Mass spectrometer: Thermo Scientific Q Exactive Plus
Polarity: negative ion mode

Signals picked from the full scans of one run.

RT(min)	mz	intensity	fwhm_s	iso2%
6.66	250.1089	1.8e5	3	-
6.66	275.1042	1.4e5	3	-
6.66	679.7983	1.3e5	3	-
6.67	591.2712	2.7e5	3	5
6.67	486.2575	9.7e4	3	-
6.68	358.1989	1.1e5	4	34
6.68	344.2195	1.1e5	5	-
6.68	285.1712	1.7e5	3	-
6.68	438.2403	1.6e5	3	-
6.68	332.1621	1.0e5	16	-
6.69	607.3191	9.0e4	8	10
6.70	277.1560	9.1e5	4	1
6.70	357.2147	1.4e5	3	-
6.71	247.1554	1.9e5	3	-
6.71	372.2140	1.1e5	3	-
6.71	175.0978	1.8e5	3	-
6.71	152.0719	1.1e5	4	-
6.72	439.2088	5.7e5	7	4
6.72	331.1225	9.8e4	3	-
6.74	330.2038	2.1e5	3	-
6.74	371.2192	1.6e5	3	-
6.74	547.2973	1.4e5	3	-
6.75	561.2768	2.7e5	4	7
6.75	203.1292	1.5e5	4	-
6.76	439.1476	1.1e5	3	-
6.76	209.0822	1.1e5	5	-
6.77	1110.5570	1.7e5	4	22
6.77	215.0928	1.6e5	4	-
6.77	297.1347	1.2e5	4	-
6.79	206.0825	3.1e5	4	-
6.79	217.1084	2.0e5	4	-
6.79	585.3259	3.1e5	3	5
6.81	163.0403	3.2e5	4	-
6.81	391.0973	3.0e5	3	-
6.81	253.0722	2.8e5	4	-
6.81	595.1310	1.3e5	7	-
6.81	379.2355	1.3e5	4	-
6.84	227.1293	9.2e5	6	-
6.84	300.1933	1.5e5	3	-
6.84	159.0665	7.8e5	4	-
6.84	314.2091	2.2e5	4	-
6.84	243.1241	1.4e5	4	-
6.85	403.2090	3.5e5	4	-
6.86	327.0726	3.7e5	3	-
6.86	304.1043	1.3e5	3	-
6.87	112.9857	7.3e5	31	-
6.87	166.0592	5.9e5	3	-
6.88	578.2669	9.2e4	3	-
6.89	384.1416	3.3e5	6	-
6.89	367.1514	2.6e5	7	-
6.89	342.2402	1.0e5	4	-
6.89	303.1354	1.0e5	6	-
6.89	529.2506	8.8e4	7	-
6.89	112.9857	7.7e5	3	-
6.89	259.1454	1.9e5	6	-
6.91	540.2568	7.1e5	3	6
6.91	374.1726	4.1e5	3	-
6.91	184.0981	1.2e5	4	-
6.91	447.2617	1.0e5	3	-
6.91	246.0887	9.9e4	3	-
6.91	659.2200	9.0e4	3	-
6.91	609.1466	1.0e5	3	-
6.91	512.3094	9.0e4	3	-
6.94	341.0913	1.7e5	3	-
6.94	487.2088	1.4e5	4	-
6.94	247.1189	1.1e5	3	-
6.95	544.2449	8.9e5	4	3
6.95	119.0502	8.6e5	3	-
6.95	201.1134	1.5e5	3	-
6.95	607.2409	1.3e5	4	-
6.95	651.3448	1.0e5	9	-
6.95	261.1346	1.7e5	3	-
6.95	358.1986	1.5e5	3	-
6.95	318.1196	9.9e4	3	-
6.96	456.1448	8.7e4	3	-
6.97	89.0245	8.2e5	41	-
6.97	263.1403	2.7e5	3	-
6.97	456.2174	2.4e5	2	-
6.97	165.0486	1.9e5	3	-
6.97	361.1296	1.6e5	4	-
6.97	539.2576	9.6e4	3	-
6.98	476.2615	8.1e5	3	5
6.98	241.0720	1.2e5	4	-
6.99	316.1668	1.5e5	4	-
7.00	591.3235	2.8e5	3	6
7.00	608.3137	2.3e5	3	-
7.00	246.0751	2.2e5	12	-
7.01	605.3028	4.3e5	3	8
7.01	622.2926	1.4e5	9	-
7.01	147.0452	1.4e5	4	-
7.01	792.2683	1.1e5	3	-
7.01	310.9861	3.4e5	9	-
7.01	214.8801	1.6e5	4	-
7.01	187.8610	1.2e5	4	-
7.01	241.8992	8.7e4	2	-
7.03	225.0770	6.7e5	4	-
7.03	1110.5561	1.1e5	3	27
7.04	364.1879	3.2e5	3	-
7.04	165.0481	3.2e5	11	-
7.04	461.1854	1.1e5	4	-
7.04	353.1357	8.8e4	27	-
7.04	530.2292	1.7e5	4	-
7.04	544.2600	1.7e5	3	-
7.04	447.2611	1.3e5	3	-
7.05	537.1248	1.6e5	4	-
7.05	342.2398	1.2e5	7	-
7.05	640.3673	9.6e4	3	-
7.06	89.0244	9.0e5	3	-
7.06	146.9661	4.3e5	31	-
7.07	106.0423	2.4e5	2	-
7.07	659.2188	1.2e5	3	-
7.07	175.0436	1.1e5	4	-
7.08	318.9807	5.1e5	3	18
7.08	478.2192	5.0e5	5	-
7.08	261.1344	2.5e5	3	-
7.08	299.1136	2.5e5	3	-
7.08	91.0037	2.1e5	425	-
7.08	688.3234	1.8e5	40	-
7.08	225.1132	1.7e5	4	-
7.08	610.3204	1.3e5	2	-
7.08	476.0412	9.6e4	5	-
7.08	381.9764	9.4e4	3	-
7.08	255.0876	9.0e4	4	-
7.08	209.0819	5.1e5	4	-
7.08	311.1500	3.7e5	3	-
7.08	431.0432	2.6e5	4	13
7.08	551.1009	2.6e5	4	30
7.08	187.0376	2.0e5	7	-
7.08	183.0664	1.9e5	5	-
7.08	84.0090	1.7e5	5	-
7.08	250.0334	1.7e5	9	-
7.08	250.0720	1.5e5	5	-
7.08	165.2808	1.4e5	5	-
7.08	164.8293	1.2e5	4	-
7.08	355.9837	1.1e5	9	-
7.08	619.2817	8.8e4	7	-
7.10	233.0432	9.5e5	12	-
7.10	439.0512	1.4e5	4	-
7.10	351.9890	1.2e5	5	-
7.10	318.9938	1.1e5	12	-
7.10	197.0931	4.3e5	3	19
7.10	240.0752	1.1e5	10	-
7.11	112.9856	8.5e5	26	-
7.12	567.1355	4.9e5	3	8
7.12	311.1404	1.9e5	4	-
7.12	145.0871	8.8e4	4	-
7.12	695.3707	8.8e4	8	-
7.13	227.1290	1.5e5	4	-
7.13	248.0930	1.1e5	5	-
7.13	679.7980	1.1e5	9	-
7.13	762.3653	9.0e4	3	-
7.13	573.2765	8.8e4	7	-
7.14	206.0824	3.1e5	4	-
7.15	203.1292	1.3e5	4	-
7.17	400.2092	3.4e5	4	3
7.19	462.2465	9.3e4	4	-
7.20	537.1256	1.8e5	4	6
7.21	635.3500	5.5e5	3	8
7.21	431.2225	3.2e5	3	-
7.21	652.3403	1.8e5	3	7
7.21	525.3075	8.9e4	3	-
7.22	315.1930	2.6e5	4	-
7.23	649.3293	4.1e5	4	7
7.23	253.0722	3.8e5	3	-
7.23	389.1247	1.7e5	3	-
7.23	164.0356	1.4e5	3	-
7.24	899.4418	1.3e5	4	14
7.24	476.2042	1.1e5	3	-
7.25	218.0859	4.4e5	4	4
7.25	531.2425	1.2e5	3	-
7.26	468.2466	3.9e5	3	5
7.27	299.1979	8.8e4	3	-
7.27	146.9661	3.2e5	7	-
7.27	688.2935	1.5e5	3	-
7.28	309.1348	1.2e5	3	-
7.29	420.2145	1.3e5	3	-
7.29	352.0791	1.2e5	3	-
7.29	280.0877	1.1e5	3	-
7.29	460.2206	1.0e5	4	-
7.29	343.0833	8.7e4	5	-
7.31	223.0616	4.7e5	4	-
7.31	289.0834	3.2e5	3	-
7.31	427.2340	1.2e5	3	-
7.32	274.1301	7.0e5	3	-
7.32	305.1512	4.0e5	4	-
7.32	335.1618	3.4e5	4	-
7.32	171.0666	2.5e5	4	-
7.32	337.1258	1.3e5	3	-
7.32	203.1293	1.1e5	4	-
7.33	246.0754	4.7e5	9	-
7.33	567.1363	1.3e5	3	-
7.34	361.2237	2.2e5	9	-
7.34	348.1934	1.1e5	5	-
7.35	603.3241	8.5e5	3	7
7.36	241.1087	1.1e5	4	-
7.36	217.1085	8.6e5	3	-
7.36	248.0932	1.1e5	5	-
7.36	300.1246	1.0e5	4	-
7.37	112.9857	7.6e5	2	-
7.37	615.2823	1.2e5	3	-
7.37	364.1884	9.6e4	3	-
7.38	356.2195	1.4e5	3	-
7.38	241.1197	9.7e4	3	-
7.39	316.1670	2.5e5	3	-
7.40	186.1138	7.8e5	4	-
7.40	679.7981	7.7e5	3	-
7.41	385.0933	5.6e5	3	3
7.41	595.1312	2.2e5	7	-
7.42	696.3664	2.0e5	3	10
7.43	679.3762	7.9e5	3	8
7.43	146.9661	3.2e5	4	-
7.43	688.2935	9.6e4	3	-
7.43	526.2852	1.6e5	3	-
7.43	125.0973	1.6e5	3	-
7.44	112.9857	8.2e5	16	-
7.45	693.3556	3.7e5	4	9
7.45	737.3370	1.3e5	4	12
7.46	467.1167	2.2e5	4	7
7.46	540.3047	1.4e5	3	-
7.46	334.1778	1.0e5	3	-
7.47	287.1505	8.9e4	4	-
7.47	384.1967	9.8e4	3	-
7.48	204.0669	6.7e5	4	-
7.50	262.0704	2.0e5	6	-
7.50	163.0404	9.3e4	4	-
7.52	243.1718	9.6e5	4	-
7.52	146.9662	4.0e5	3	-
7.52	286.1124	1.3e5	5	-
7.52	315.1455	9.1e4	3	62
7.54	387.1091	1.0e5	3	-
7.54	245.0935	1.0e5	4	-
7.55	647.3500	7.3e5	3	8
7.55	317.1146	2.3e5	3	-
7.56	305.1511	6.4e5	4	2
7.56	267.0514	1.3e5	3	-
7.56	669.2631	9.7e4	3	-
7.57	361.0935	1.1e5	3	-
7.59	193.0509	2.9e5	3	-
7.59	286.1664	2.1e5	3	-
7.59	352.1517	1.2e5	3	-
7.60	361.1299	1.7e5	3	-
7.60	173.0821	8.7e4	4	-
7.61	359.0777	2.0e5	4	-
7.61	374.1726	2.0e5	3	-
7.61	740.3927	1.8e5	3	9
7.61	333.0984	9.9e4	3	-
7.62	153.0923	6.1e5	8	-
7.62	478.1982	5.3e5	3	4
7.62	197.0822	3.2e5	8	-
7.64	737.3820	3.6e5	6	9
7.64	385.0934	2.6e5	4	-
7.64	1094.5619	1.2e5	4	20
7.65	526.2413	8.0e5	3	5
7.65	289.1120	1.3e5	3	-
7.65	567.1363	1.3e5	3	-
7.65	309.1349	1.0e5	3	-
7.65	259.1191	9.4e4	6	-
7.66	447.2066	2.4e5	3	-
7.67	347.1505	1.6e5	3	-
7.67	385.1697	1.3e5	3	8
7.67	526.2842	1.2e5	3	-
7.68	427.2341	2.9e5	3	5
7.68	317.0704	1.2e5	3	-
7.68	240.0754	1.0e5	12	-
7.68	444.2241	9.0e4	3	-
7.69	478.2200	1.1e5	3	-
7.70	112.9857	8.3e5	5	-
7.70	490.2775	7.7e5	3	4
7.70	297.0983	3.9e5	3	-
7.72	137.0246	4.8e5	3	-
7.72	93.0346	1.1e5	3	-
7.72	316.1671	9.6e4	3	-
7.73	496.2307	1.0e5	3	-
7.74	335.1618	9.1e5	3	2
7.74	691.3765	6.1e5	3	10
7.74	303.1356	1.4e5	4	-
7.74	259.1456	1.3e5	3	-
7.74	229.1085	9.5e4	3	-
7.75	245.1399	1.1e5	3	-
7.75	917.2903	9.7e4	2	13
7.76	435.1448	2.8e5	3	-
7.76	385.0935	1.4e5	3	-
7.78	151.0767	6.1e5	3	-
7.78	195.0667	2.9e5	3	-
7.79	327.0880	4.2e5	4	-
7.79	784.4424	1.5e5	4	12
7.80	447.0940	6.6e5	3	4
7.80	510.0898	1.4e5	4	-
7.81	112.9858	8.3e5	6	-
7.81	319.1305	3.6e5	6	-
7.82	781.4312	3.0e5	6	11
7.83	310.1303	2.4e5	3	-
7.85	277.1562	3.5e5	3	-
7.85	494.1977	9.8e4	3	-
7.86	343.1404	2.6e5	4	6
7.86	209.0823	2.4e5	3	-
7.86	595.1312	1.0e5	3	-
7.87	239.1293	2.0e5	4	-
7.88	367.2131	4.0e5	3	-
7.88	526.2851	1.5e5	3	-
7.89	445.1907	1.7e5	3	-
7.91	289.1661	3.5e5	3	-
7.91	381.1019	1.2e5	3	-
7.91	325.0723	1.1e5	3	-
7.91	144.0457	8.7e5	5	-
7.91	735.4028	5.3e5	3	9
7.91	492.1929	3.9e5	3	-
7.93	231.1242	3.7e5	3	-
7.93	447.2070	1.4e5	3	-
7.93	345.1349	1.2e5	3	-
7.93	656.2982	1.2e5	3	-
7.93	391.1406	9.7e4	3	-
7.93	112.9857	8.9e5	8	-
7.93	289.1120	4.2e5	4	5
7.93	567.3154	3.5e5	3	-
7.93	406.1988	1.8e5	3	-
7.93	387.1091	1.6e5	3	-
7.93	630.3127	8.9e4	3	-
7.94	241.1086	7.7e5	3	-
7.94	305.1512	2.4e5	3	-
7.95	279.0912	3.1e5	3	-
7.95	828.4695	1.6e5	3	11
7.96	487.2377	2.9e5	3	-
7.97	310.1302	2.4e5	5	-
7.98	287.1505	4.3e5	3	-
7.99	825.4589	2.9e5	7	13
7.99	317.1148	1.3e5	7	-
8.00	413.1647	2.2e5	3	-
8.00	1169.5595	1.6e5	3	22
8.02	509.3129	1.8e5	3	-
8.03	420.2149	9.8e4	4	-
8.04	237.0626	5.5e5	3	6
8.04	238.0728	1.7e5	4	-
8.04	300.0583	1.2e5	4	-
8.04	284.0684	9.6e4	4	-
8.05	229.1450	1.5e5	3	-
8.05	197.0824	1.1e5	4	-
8.06	341.1248	4.1e5	3	-
8.06	415.1365	1.7e5	4	-
8.06	167.0717	2.9e5	4	-
8.08	146.9662	4.5e5	14	-
8.08	387.1304	1.1e5	3	-
8.08	265.1200	5.4e5	4	-
8.08	779.4521	4.2e5	3	10
8.10	173.0822	1.3e5	6	-
8.11	112.9858	8.6e5	7	-
8.11	872.5227	1.5e5	3	12
8.12	445.1908	3.7e5	3	-
8.12	157.0872	2.0e5	4	-
8.12	354.2404	1.1e5	3	-
8.13	145.0873	2.9e5	4	-
8.13	406.1989	2.7e5	3	-
8.13	609.1471	1.4e5	4	7
8.13	359.1255	1.3e5	3	-
8.15	869.5114	2.7e5	6	12
8.15	388.1619	1.6e5	3	-
8.15	469.2812	1.3e5	3	-
8.15	540.2572	3.2e5	3	6
8.15	319.1305	2.4e5	4	-
8.15	269.0461	1.8e5	3	-
8.15	475.2205	8.8e4	11	-
8.17	112.9857	9.0e5	6	-
8.17	476.2620	3.5e5	3	-
8.17	296.0828	1.2e5	3	-
8.18	457.2100	2.2e5	9	-
8.18	265.1087	1.6e5	4	-
8.19	146.9662	4.6e5	6	-
8.20	237.1249	1.5e5	3	-
8.20	486.2396	1.2e5	3	-
8.20	482.2629	1.0e5	3	-
8.23	823.4794	4.1e5	3	13
8.23	209.0799	2.2e5	4	-
8.23	370.2352	1.2e5	3	-
8.23	125.0973	1.0e5	4	-
8.25	112.9858	9.5e5	16	-
8.25	220.0983	7.7e5	3	-
8.25	916.5517	1.4e5	4	15
8.26	303.1356	4.7e5	4	-
8.26	277.1563	2.1e5	6	-
8.26	259.1457	1.8e5	4	-
8.26	144.0457	1.4e5	5	-
8.26	173.0823	1.2e5	4	-
8.27	335.1620	9.2e5	3	2
8.27	609.1472	1.7e5	3	-
8.27	356.2198	1.2e5	3	-
8.27	477.2648	9.1e4	3	-
8.28	361.1300	7.3e5	3	3
8.28	461.1858	5.1e5	3	-
8.28	549.2575	4.4e5	3	6
8.28	424.1258	1.4e5	3	-
8.28	255.1244	1.0e5	3	-
8.29	913.5407	2.4e5	6	15
8.29	529.3392	1.7e5	6	-
8.30	273.1714	1.7e5	6	-
8.32	431.2117	1.4e5	3	-
8.32	473.2777	3.6e5	5	5
8.32	203.1294	2.3e5	4	-
8.32	355.1043	1.7e5	4	-
8.34	245.1400	9.4e5	3	-
8.34	513.2350	8.8e4	4	-
